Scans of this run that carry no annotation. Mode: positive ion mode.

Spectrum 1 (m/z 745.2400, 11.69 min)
Top (>60%): [727.4836 / 728.5779]
High (25-60%): [613.3190 / 685.4247 / 726.8358]
Mid (5-25%): [196.9623 / 265.0612 / 325.1536 / 375.0470 / 427.1134 / 446.1514 / 457.2801 / 477.4081 / 543.3261 / 553.6498 / 557.1819 / 575.9426 / 615.3063 / 621.6099 / 647.7094 / 655.5610 / 657.4449 / 682.4160 / 683.7279 / 687.3602 / 701.3937 / 709.4160 / 715.3079]

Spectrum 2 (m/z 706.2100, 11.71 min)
Top (>60%): [447.1277 / 671.1524]
High (25-60%): [357.1693 / 373.0873 / 431.1080 / 433.0988 / 448.2131 / 449.1356]
Mid (5-25%): [223.0395 / 223.9532 / 225.0667 / 226.0296 / 299.0417 / 355.1622 / 358.1423 / 359.0688 / 371.1406 / 372.0884 / 374.0631 / 375.1427 / 430.2300 / 432.1976 / 445.1444 / 446.1957 / 523.0457 / 655.3228 / 670.0455 / 689.3552]

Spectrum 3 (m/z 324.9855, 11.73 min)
Top (>60%): [307.3141]
High (25-60%): [265.2104]
Mid (5-25%): [109.1290 / 123.0491 / 149.0833 / 167.1204 / 179.0337 / 195.0202 / 207.1163 / 209.2062 / 211.0692 / 223.2711 / 225.1733 / 247.2918 / 251.1143 / 261.2187 / 263.3173 / 267.1475 / 269.2695 / 271.2577 / 279.2626 / 281.2225 / 283.2777 / 289.2146 / 293.3140]
Low (<5%): [137.0801 / 181.1430 / 203.1469]

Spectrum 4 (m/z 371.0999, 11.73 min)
Top (>60%): [285.0092 / 355.0695]
High (25-60%): [266.9986]
Mid (5-25%): [281.0507 / 299.0612]
Low (<5%): [149.0447 / 268.9785 / 339.0385]

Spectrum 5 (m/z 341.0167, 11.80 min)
Top (>60%): [324.9526]
High (25-60%): [323.1341]
Mid (5-25%): [123.0246 / 137.1786 / 179.0957 / 181.0588 / 193.1118 / 208.9940 / 211.1541 / 253.1648 / 263.0732 / 281.2607 / 283.1099 / 295.1832 / 299.2809 / 305.2309 / 322.2088 / 326.0557 / 326.9924]
Low (<5%): [109.0961 / 165.1239 / 183.1303 / 195.0305 / 235.2164 / 240.1898 / 251.3008 / 267.1644 / 285.2871]

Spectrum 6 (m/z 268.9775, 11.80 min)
Top (>60%): [268.9781]
Low (<5%): [100.1119 / 123.0800 / 181.0845 / 183.7991 / 184.1498 / 251.1279 / 251.1992 / 253.9521 / 254.7607 / 267.0175]

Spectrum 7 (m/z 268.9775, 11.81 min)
Top (>60%): [251.1616]
Mid (5-25%): [122.9699 / 137.0534 / 141.1239 / 165.0827 / 168.9941 / 177.0865 / 179.2045 / 181.1272 / 195.0630 / 209.0938 / 210.2492 / 223.2159 / 227.1490 / 237.0448 / 241.2620 / 250.2621 / 252.1592]
Low (<5%): [69.0759 / 127.0330 / 139.1319 / 142.9650 / 149.0784 / 151.0674 / 163.0118 / 191.1667 / 193.0365 / 211.2289]

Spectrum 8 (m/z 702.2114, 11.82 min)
Top (>60%): [355.0695]
High (25-60%): [223.0633 / 281.0506 / 285.0098 / 341.0168 / 359.0277]
Mid (5-25%): [149.0445 / 225.0432 / 266.9980 / 299.0611 / 371.1025 / 429.0874]
Low (<5%): [101.9989 / 120.8455 / 161.0290 / 242.2335 / 262.2408 / 297.0832 / 346.1703 / 384.2035 / 407.8499 / 415.0403 / 463.2823 / 524.0058 / 642.9641]

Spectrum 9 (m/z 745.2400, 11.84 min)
Top (>60%): [685.5353 / 727.5350]
High (25-60%): [207.1180 / 251.7409 / 398.8419 / 445.2858 / 485.2916 / 548.4009 / 555.2546 / 558.4009 / 571.4556 / 625.7608 / 657.1227 / 664.1212 / 728.6835]
Mid (5-25%): [237.2764 / 334.2561 / 385.3598 / 409.4327 / 447.3201 / 471.2015 / 473.4048 / 477.2035 / 567.5483 / 587.7178 / 615.6779 / 643.6014 / 660.9453]

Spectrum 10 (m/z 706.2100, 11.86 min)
Top (>60%): [447.1548 / 671.1884]
High (25-60%): [373.1636 / 431.1820 / 433.0461 / 448.2454 / 449.1072]
Mid (5-25%): [222.9965 / 225.0590 / 281.0711 / 283.1301 / 298.9755 / 357.1618 / 359.1233 / 371.1056 / 372.3135 / 374.0800 / 375.1236 / 430.1711 / 432.2108 / 445.0725 / 446.1920 / 521.2966 / 523.1889 / 655.1656 / 669.7938 / 688.3196 / 689.2847]

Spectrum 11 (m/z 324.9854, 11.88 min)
Top (>60%): [307.1774]
Mid (5-25%): [139.0815 / 179.1343 / 193.0794 / 195.1324 / 209.0754 / 237.0568 / 247.1967 / 265.0872 / 267.2040 / 271.2180 / 279.1823 / 281.1735 / 289.2896 / 306.3023]
Low (<5%): [123.0718 / 153.1301 / 169.1219 / 171.0722 / 180.9482 / 183.1487 / 207.1241 / 211.0574 / 223.1577 / 225.2296 / 268.1794 / 293.2176 / 307.9930]

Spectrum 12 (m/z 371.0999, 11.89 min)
Top (>60%): [285.0092 / 355.0694]
High (25-60%): [266.9985]
Mid (5-25%): [281.0511 / 299.0612]
Low (<5%): [111.0438 / 129.0546 / 149.0447 / 268.9786 / 339.0398]

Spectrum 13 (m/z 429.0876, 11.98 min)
Top (>60%): [341.0057]
Mid (5-25%): [309.2626 / 358.9840 / 369.0602 / 371.2424 / 393.1979 / 411.1103 / 412.2273]
Low (<5%): [297.2227 / 318.9948 / 325.3037 / 327.2354 / 355.1821 / 368.2072 / 373.2579 / 383.4045 / 385.1760 / 394.2192 / 397.1444 / 401.1905]

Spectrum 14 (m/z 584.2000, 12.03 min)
Top (>60%): [521.1605]
High (25-60%): [567.4342]
Mid (5-25%): [371.2628 / 373.1428 / 520.4947 / 566.3539]
Low (<5%): [372.1604 / 499.0298 / 523.3016 / 524.2259 / 526.3530 / 549.3729 / 565.3038]

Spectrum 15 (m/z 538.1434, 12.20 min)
Top (>60%): [520.5148 / 521.3751]
High (25-60%): [478.3177 / 519.3994]
Mid (5-25%): [122.9430 / 227.0478 / 281.2888 / 301.1705 / 309.2406 / 339.2948 / 395.2571 / 406.3549 / 423.3028 / 449.3050 / 450.4111 / 453.0736 / 475.2062 / 477.2669 / 479.3160 / 480.3311 / 502.3837 / 503.3104 / 505.1804]
Low (<5%): [153.0382 / 253.0771 / 408.4417 / 420.1067 / 493.2050]

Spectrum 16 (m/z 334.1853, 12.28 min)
Top (>60%): [317.2037]
High (25-60%): [97.0842 / 101.0110 / 109.0166 / 113.0587 / 115.0000 / 167.0956 / 169.0475 / 171.1315 / 316.2046]
Mid (5-25%): [95.0474 / 99.0346 / 111.0699 / 123.1097 / 125.0321 / 138.9932 / 141.0145 / 148.9751 / 155.0804 / 156.9982 / 165.1105 / 173.1806 / 241.2541 / 257.0473 / 274.1727 / 275.0517 / 289.3533 / 299.2302]

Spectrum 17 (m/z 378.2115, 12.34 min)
Top (>60%): [360.2130 / 361.1202]
High (25-60%): [111.0603 / 113.0164 / 123.0650 / 248.2015]
Mid (5-25%): [94.9894 / 97.0636 / 98.9657 / 101.0625 / 115.0175 / 138.0285 / 139.0545 / 141.1061 / 149.0089 / 157.0598 / 196.0787 / 198.9949 / 251.2798 / 253.3035 / 261.0672 / 290.3158 / 293.1501 / 301.9850 / 318.0087 / 318.9240 / 333.0959 / 343.1322]

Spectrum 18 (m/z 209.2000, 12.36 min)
Top (>60%): [191.0934]
High (25-60%): [148.9742 / 167.1061]
Mid (5-25%): [113.0538 / 135.0763 / 151.0638 / 152.1339 / 163.0907 / 181.1496 / 182.1890 / 192.1423]
Low (<5%): [99.1241 / 127.1579 / 139.1286 / 146.9695 / 153.1268 / 161.1749 / 165.1755 / 166.0421 / 173.0489]

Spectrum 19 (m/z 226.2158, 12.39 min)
Top (>60%): [167.0876]
High (25-60%): [100.0683 / 165.9749 / 208.1250]
Mid (5-25%): [122.1175 / 123.1099 / 141.0264 / 150.0855 / 192.2155 / 209.0912]
Low (<5%): [56.0089 / 110.0532 / 111.1189 / 114.0788 / 136.0502 / 142.1350 / 154.1865 / 168.0026 / 184.1293]

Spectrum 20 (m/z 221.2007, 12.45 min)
Top (>60%): [203.0579]
High (25-60%): [163.0645 / 175.0805]
Mid (5-25%): [99.1069 / 109.1391 / 113.0326 / 123.0470 / 133.1115 / 161.0842 / 165.0319 / 177.1501 / 179.1081 / 180.0360 / 185.0731 / 191.1360 / 193.1199 / 204.1087]
Low (<5%): [111.0531 / 125.1601 / 136.9327 / 138.9943 / 143.0818 / 145.1659 / 149.1636 / 149.9732 / 158.9646 / 161.9111 / 178.0124]

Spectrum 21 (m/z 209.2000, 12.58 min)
Top (>60%): [191.0461]
High (25-60%): [148.9559 / 167.0081]
Mid (5-25%): [139.1069 / 151.0416 / 152.1858 / 153.0752 / 163.1370 / 166.1289 / 182.1607 / 192.0677]
Low (<5%): [123.1238 / 133.0947 / 135.0697 / 138.0883 / 167.9433 / 173.1491 / 177.0248 / 180.9483 / 194.0994]

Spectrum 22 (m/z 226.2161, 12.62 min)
Top (>60%): [167.1732]
High (25-60%): [100.0590 / 166.0475 / 208.2627]
Mid (5-25%): [140.9804 / 150.0336 / 168.0976 / 169.1283 / 198.1448 / 209.2331]
Low (<5%): [122.0162 / 123.1276 / 137.1792 / 152.0417 / 155.1216 / 165.0612 / 170.1361 / 180.1592 / 183.9195 / 194.1742]

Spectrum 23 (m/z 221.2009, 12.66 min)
Top (>60%): [203.2276]
High (25-60%): [163.0888]
Mid (5-25%): [107.1022 / 123.1437 / 125.1683 / 135.1198 / 155.0566 / 161.1345 / 165.1017 / 175.0795 / 177.0788 / 179.1190 / 180.0935 / 193.1497 / 204.0300]
Low (<5%): [111.0410 / 113.0382 / 121.0420 / 137.1720 / 146.9123 / 149.1754 / 201.1125]

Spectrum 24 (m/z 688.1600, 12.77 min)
Top (>60%): [400.9826 / 415.0357 / 489.0541]
High (25-60%): [133.0854 / 149.0445 / 221.0832 / 223.0637 / 281.0495 / 355.0709 / 418.9949 / 460.9521 / 475.0067]
Mid (5-25%): [123.0416 / 142.8189 / 177.1132 / 179.0285 / 205.0042 / 228.2687 / 236.7770 / 238.2696 / 247.2027 / 275.0656 / 289.0063 / 299.0606 / 341.0145 / 344.9786 / 359.0267 / 449.6994]

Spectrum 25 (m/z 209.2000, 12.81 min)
Top (>60%): [191.0953]
High (25-60%): [149.0582 / 167.1665]
Mid (5-25%): [123.1164 / 135.1262 / 139.0421 / 151.1749 / 152.1632 / 153.0646 / 163.1747 / 177.2239 / 182.1579 / 192.1922]
Low (<5%): [113.0808 / 137.0976 / 145.0741 / 150.1446 / 161.1055 / 173.1540]

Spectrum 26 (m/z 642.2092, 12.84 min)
Top (>60%): [355.0693]
High (25-60%): [237.0791 / 285.0085]
Mid (5-25%): [149.0458 / 223.0634 / 266.9969 / 281.0511 / 299.0609 / 341.0168 / 359.0299]
Low (<5%): [168.0991 / 193.1647 / 272.7202 / 345.1710 / 439.4489 / 477.2585 / 489.1879 / 611.0910]

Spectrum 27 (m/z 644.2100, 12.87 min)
Top (>60%): [595.2166]
High (25-60%): [357.0434 / 373.0709 / 447.0782 / 609.1682]
Mid (5-25%): [223.0604 / 224.9825 / 355.0482 / 356.0269 / 371.0640 / 372.1533 / 445.1500 / 446.1373 / 578.9921 / 593.6243 / 594.5266 / 627.5364]
Low (<5%): [224.0773 / 431.1263]

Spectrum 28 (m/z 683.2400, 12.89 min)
Top (>60%): [595.0771 / 598.2155 / 623.2601 / 625.3626 / 665.3928]
High (25-60%): [383.2617 / 483.1759 / 553.3946 / 595.9782 / 674.4369]
Mid (5-25%): [181.0726 / 277.1885 / 307.2024 / 339.3103 / 341.0371 / 365.9415 / 382.3684 / 385.0611 / 495.4091 / 551.4302 / 557.0543 / 609.3516 / 624.2924 / 639.1651 / 647.2257 / 653.3859 / 664.6182 / 666.3137]

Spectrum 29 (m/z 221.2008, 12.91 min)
Top (>60%): [203.0932]
High (25-60%): [163.1271 / 175.0901 / 193.1315]
Mid (5-25%): [111.0385 / 119.1161 / 135.9353 / 139.1481 / 161.0095 / 162.0961 / 165.1241 / 177.0471 / 179.1791 / 203.9547]
Low (<5%): [95.1123 / 99.1325 / 107.0649 / 125.0770 / 131.1409 / 133.1464 / 135.0075 / 164.1442 / 190.9832 / 206.2545]

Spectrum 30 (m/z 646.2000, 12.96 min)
Top (>60%): [597.1356]
High (25-60%): [357.0739 / 373.1501 / 611.1243 / 629.4708]
Mid (5-25%): [223.0507 / 225.0842 / 356.3108 / 358.1054 / 359.0938 / 371.1169 / 372.1875 / 374.1368 / 375.1642 / 447.1905 / 448.1650 / 449.0927 / 516.4830 / 561.2596 / 581.2351 / 585.8209 / 595.2537 / 596.2244 / 601.4968 / 627.5447 / 628.5381 / 637.4233]
Low (<5%): [588.4149]

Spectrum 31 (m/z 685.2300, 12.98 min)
Top (>60%): [667.5345 / 668.5873]
High (25-60%): [625.3985]
Mid (5-25%): [265.2991 / 325.2409 / 351.3278 / 407.0826 / 429.1382 / 430.1029 / 439.5375 / 495.3607 / 497.3189 / 523.4827 / 537.4263 / 555.3474 / 581.5859 / 597.0259 / 601.2763 / 611.6314 / 621.4191 / 622.7090 / 623.5549 / 627.3444 / 641.2465 / 649.4492 / 650.5607 / 656.7532]
Low (<5%): [591.3799]

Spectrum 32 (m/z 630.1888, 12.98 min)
Top (>60%): [355.0693]
High (25-60%): [223.0634 / 281.0506 / 285.0091 / 299.0612]
Mid (5-25%): [225.0425 / 266.9987 / 341.0166 / 359.0280 / 371.1000]
Low (<5%): [207.0323 / 612.6047]

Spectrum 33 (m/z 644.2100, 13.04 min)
Top (>60%): [595.0803]
High (25-60%): [357.0203 / 371.2230 / 373.1427 / 627.5503]
Mid (5-25%): [223.0944 / 354.9962 / 356.1129 / 372.0951 / 445.0549 / 446.3396 / 447.1497 / 459.2486 / 559.2554 / 579.1339 / 593.5126 / 609.1461 / 626.3784]
Low (<5%): [207.2040 / 225.0419 / 226.1516 / 257.2958 / 414.1788 / 514.3821 / 568.1513 / 600.1489 / 608.1790 / 609.7725]

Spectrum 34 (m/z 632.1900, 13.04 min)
Top (>60%): [355.0705 / 357.0672]
High (25-60%): [223.0634 / 225.0579 / 281.0515 / 356.0692]
Mid (5-25%): [106.0518 / 149.0447 / 189.9315 / 224.0657 / 227.0389 / 261.2174 / 266.9978 / 282.0489 / 283.0478 / 285.0092 / 287.0063 / 299.0598 / 300.0650 / 301.0582 / 320.2708 / 351.8279 / 358.9011 / 368.7390 / 406.0018 / 449.8908 / 552.0813 / 586.3989]

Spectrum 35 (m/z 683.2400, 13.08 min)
Top (>60%): [623.2989 / 665.4352]
High (25-60%): [551.4303 / 553.3842 / 598.2029 / 624.7113 / 674.7645]
Mid (5-25%): [254.9605 / 311.2056 / 381.3057 / 407.4766 / 409.3770 / 423.2647 / 437.4574 / 439.2422 / 533.1561 / 569.3548 / 571.7042 / 579.4621 / 594.7820 / 595.7539 / 607.7152 / 609.4612 / 625.5702 / 646.4191 / 649.5547 / 666.5324 / 673.8669]

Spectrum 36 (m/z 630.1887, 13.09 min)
Top (>60%): [355.0694]
High (25-60%): [223.0638 / 281.0510 / 285.0089]
Mid (5-25%): [225.0419 / 266.9980 / 299.0612 / 329.3929 / 330.0758 / 341.0182 / 575.1304 / 612.6077]
Low (<5%): [96.0375 / 105.0776 / 152.1466 / 179.1483 / 276.7233 / 341.7791 / 387.0552 / 389.1820 / 393.2977 / 405.0401 / 415.8988 / 481.5489 / 483.7152]

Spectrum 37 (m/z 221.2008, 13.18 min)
Top (>60%): [203.1400]
High (25-60%): [161.1465 / 179.1154]
Mid (5-25%): [124.9122 / 133.1147 / 136.0519 / 149.1091 / 163.0655 / 165.0115 / 175.1389 / 177.1025 / 204.0869]
Low (<5%): [91.0411 / 93.1243 / 107.1143 / 111.0092 / 113.0947 / 121.1135 / 123.0373 / 139.1318 / 147.1702 / 179.8954 / 189.1784]

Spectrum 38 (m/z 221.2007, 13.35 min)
Top (>60%): [203.1436]
High (25-60%): [175.1576 / 179.1325]
Mid (5-25%): [105.0530 / 109.0956 / 113.0430 / 125.0665 / 147.0847 / 159.0062 / 161.0540 / 163.1612 / 165.0956 / 177.0922 / 193.1028]
Low (<5%): [111.1158 / 121.0543 / 122.0767 / 123.1003 / 135.0584 / 136.1060 / 137.1012 / 164.0892 / 180.1510 / 204.0403]

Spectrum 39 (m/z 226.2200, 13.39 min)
Top (>60%): [166.0027 / 167.0849]
High (25-60%): [100.1043 / 208.1495]
Mid (5-25%): [138.0803 / 141.1077 / 150.1615 / 167.9976 / 180.1856 / 198.1761]
Low (<5%): [85.0552 / 136.1628 / 143.0707 / 155.0578 / 170.1026]

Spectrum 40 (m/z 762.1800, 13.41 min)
Top (>60%): [534.9692]
High (25-60%): [149.0447 / 184.0734 / 221.0841 / 460.9506]
Mid (5-25%): [147.0656 / 167.0553 / 185.0778 / 225.0418 / 239.0952 / 281.0485 / 299.0624 / 355.0692 / 400.9838 / 415.0347 / 549.0157]
Low (<5%): [207.0288 / 228.0440 / 235.8226 / 255.1161 / 340.2116 / 371.1729 / 408.0958 / 418.9994 / 501.9020 / 541.4587 / 605.4832 / 715.4742]

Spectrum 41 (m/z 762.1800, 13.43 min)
Top (>60%): [727.1348]
High (25-60%): [711.0729 / 726.5297]
Low (<5%): [623.1608 / 725.4644 / 727.8342 / 744.9010]

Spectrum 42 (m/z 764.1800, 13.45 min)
Top (>60%): [729.0455]
High (25-60%): [713.1117]
Low (<5%): [625.1904 / 706.1547 / 711.9674 / 727.3751 / 729.9096 / 746.4664]

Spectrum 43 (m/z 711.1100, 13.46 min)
Top (>60%): [534.9686]
High (25-60%): [149.0447 / 221.0840 / 400.9845 / 460.9510]
Mid (5-25%): [147.0654 / 167.0555 / 225.0425 / 239.0948 / 281.0505 / 299.0616 / 355.0698 / 415.0355 / 418.9942 / 549.0222 / 623.0418]
Low (<5%): [285.0108 / 326.9636 / 341.0175 / 344.9761 / 359.0264 / 475.0017 / 478.9626 / 489.0548]

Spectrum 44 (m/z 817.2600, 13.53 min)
Top (>60%): [799.6716]
Mid (5-25%): [295.1434 / 298.0243 / 367.3649 / 391.2755 / 427.2637 / 439.3134 / 445.3824 / 455.2657 / 485.2754 / 539.0418 / 573.3141 / 587.2479 / 590.8834 / 594.2203 / 595.1990 / 615.5261 / 643.4997 / 657.6603 / 677.0720 / 732.5004 / 735.1850 / 738.3278 / 742.2484 / 754.4160 / 759.5408 / 800.7617 / 804.6173]

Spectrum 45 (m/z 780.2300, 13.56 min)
Top (>60%): [745.3339]
High (25-60%): [505.2253 / 507.1356]
Mid (5-25%): [283.1298 / 285.1605 / 299.1505 / 357.2263 / 358.2397 / 359.2195 / 371.1344 / 372.2104 / 373.1177 / 374.2657 / 429.2338 / 431.2063 / 432.1926 / 433.2492 / 447.2264 / 448.1994 / 449.2708 / 504.3283 / 506.1798 / 521.2379 / 522.3239 / 523.2181 / 743.1193 / 744.0437 / 744.7300]

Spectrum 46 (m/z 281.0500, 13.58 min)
Top (>60%): [263.1707]
High (25-60%): [221.2004]
Mid (5-25%): [123.0461 / 136.9958 / 153.1270 / 168.0566 / 180.1566 / 181.1209 / 193.1518 / 195.1371 / 217.1796 / 222.9669 / 235.2523 / 240.9987 / 245.2438]
Low (<5%): [104.9931 / 149.0860 / 165.0607 / 169.1573 / 182.1514 / 203.0756 / 207.1738 / 220.2311 / 222.2641 / 253.1727 / 262.2510 / 264.0217 / 267.2127]

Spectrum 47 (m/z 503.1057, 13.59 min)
Top (>60%): [149.0448 / 281.0509 / 299.0615]
High (25-60%): [344.9761 / 415.0365]
Mid (5-25%): [147.0657 / 167.0554 / 221.0844 / 239.0947 / 326.9657 / 341.0175 / 359.0282]
Low (<5%): [225.0425 / 264.2683 / 399.0098]

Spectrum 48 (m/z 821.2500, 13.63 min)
Top (>60%): [803.3872]
High (25-60%): [302.3526 / 488.3650 / 576.7363 / 633.2880 / 733.5807 / 736.0503 / 759.6976 / 804.5323 / 809.3660]
Mid (5-25%): [355.4350 / 371.3029 / 435.2877 / 461.3999 / 473.2607 / 515.2820 / 519.3969 / 525.2421 / 544.4717 / 622.2215 / 645.5557 / 654.9559 / 665.5681 / 671.5749 / 728.2231 / 739.5665 / 745.6341 / 761.4792]

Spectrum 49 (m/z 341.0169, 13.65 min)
Top (>60%): [323.2960 / 324.9742]
High (25-60%): [326.1492]
Mid (5-25%): [122.9850 / 124.9810 / 137.0786 / 179.1596 / 195.7932 / 209.2267 / 211.1680 / 222.9637 / 253.2270 / 267.2376 / 279.8931 / 281.3531 / 283.0851 / 299.3661 / 305.2935 / 322.2511]
Low (<5%): [111.1218 / 113.1494 / 153.1354 / 193.2100 / 217.0782 / 235.1584 / 263.3029 / 265.0902 / 327.3052]

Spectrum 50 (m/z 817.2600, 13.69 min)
Top (>60%): [799.6158]
High (25-60%): [800.7194]
Mid (5-25%): [239.2018 / 311.0551 / 352.0711 / 363.0170 / 366.3312 / 429.1021 / 483.3363 / 495.3685 / 501.4181 / 515.0261 / 547.4885 / 559.1937 / 569.6193 / 574.4983 / 587.2556 / 595.1310 / 598.4086 / 618.0865 / 667.6790 / 671.4265 / 687.7352 / 719.0004 / 732.2683 / 737.1981 / 740.5881 / 773.9547]

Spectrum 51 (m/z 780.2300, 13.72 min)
Top (>60%): [745.2937]
High (25-60%): [505.2372 / 507.2022]
Mid (5-25%): [283.1441 / 298.3626 / 355.1693 / 356.1846 / 357.1719 / 371.2039 / 372.2140 / 373.2450 / 374.1653 / 375.1443 / 391.2396 / 429.2737 / 430.9417 / 432.2077 / 433.1477 / 446.2220 / 447.1712 / 448.2091 / 449.2392 / 504.3363 / 506.1902 / 521.2568 / 523.0807 / 743.6074 / 744.6016]

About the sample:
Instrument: LTQ Velos ETD
Method: LC-MS/MS lipidomics, positive mode
Run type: blank
Study: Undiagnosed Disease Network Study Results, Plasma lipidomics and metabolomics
